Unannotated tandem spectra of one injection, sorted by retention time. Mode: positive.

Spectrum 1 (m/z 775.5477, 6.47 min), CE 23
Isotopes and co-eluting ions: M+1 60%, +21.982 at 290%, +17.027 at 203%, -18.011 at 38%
87.0385 (76), 91.1079 (67), 104.1070 (83), 121.1507 (84), 184.0734 (999), 185.0777 (93), 202.0779 (420), 203.0834 (88), 228.9669 (146), 233.0321 (81), 339.2895 (200), 461.6951 (77)

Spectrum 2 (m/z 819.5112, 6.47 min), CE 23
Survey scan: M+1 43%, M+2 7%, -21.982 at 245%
184.0735 (20), 202.0778 (27), 463.2212 (7), 819.5112 (999)

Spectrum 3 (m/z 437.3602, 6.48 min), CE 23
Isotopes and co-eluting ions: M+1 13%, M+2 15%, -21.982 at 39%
63.9251 (31), 88.9784 (37), 89.0598 (47), 103.8740 (34), 202.0775 (220), 202.9967 (33), 203.0823 (39), 437.3599 (999)

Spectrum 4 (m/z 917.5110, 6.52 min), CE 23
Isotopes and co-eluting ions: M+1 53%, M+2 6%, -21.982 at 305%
286.9900 (232), 917.5106 (999)

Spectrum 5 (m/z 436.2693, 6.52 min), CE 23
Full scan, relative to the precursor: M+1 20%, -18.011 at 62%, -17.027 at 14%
117.1015 (917), 119.0612 (999), 333.1074 (932), 349.7468 (906)

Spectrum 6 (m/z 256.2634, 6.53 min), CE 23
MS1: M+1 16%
256.2632 (999)

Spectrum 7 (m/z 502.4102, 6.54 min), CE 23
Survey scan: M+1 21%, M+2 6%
64.0360 (280), 65.0144 (327), 228.9647 (876), 264.2682 (342), 281.0508 (509), 299.0623 (385), 328.8565 (304), 355.8339 (288), 415.0361 (999), 448.8930 (346), 479.9295 (289)

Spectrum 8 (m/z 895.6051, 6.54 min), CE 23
283.0186 (999), 613.5178 (194), 635.4997 (462)

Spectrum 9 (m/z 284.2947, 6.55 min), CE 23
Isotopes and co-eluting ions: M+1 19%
284.2944 (999)

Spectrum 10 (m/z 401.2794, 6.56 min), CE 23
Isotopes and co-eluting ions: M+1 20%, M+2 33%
81.0310 (626), 83.0095 (505), 93.0998 (457), 96.1107 (506), 142.1794 (545), 187.8374 (505), 202.0895 (999), 276.1417 (514), 279.9659 (585)

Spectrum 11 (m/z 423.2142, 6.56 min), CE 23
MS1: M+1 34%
51.0053 (15), 134.0120 (18), 228.9647 (39), 276.1175 (17), 277.2215 (20), 423.2140 (999)

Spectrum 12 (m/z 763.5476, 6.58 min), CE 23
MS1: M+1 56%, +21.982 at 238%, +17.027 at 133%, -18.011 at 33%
184.0731 (999), 294.0777 (136), 624.1724 (166)

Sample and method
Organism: Homo sapiens
Instrument: Thermo Orbitrap Exploris 240
Sample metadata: time: 24 hours post infection; material: cultured fibroblast cells; treatment: HCMV infection (TB40/E-GFP); strain: HFF-hTERT fibroblasts; chromatography: Reversed phase; Phenomenex Kinetex C18 (100 x 2.1mm,2.6um)
Project: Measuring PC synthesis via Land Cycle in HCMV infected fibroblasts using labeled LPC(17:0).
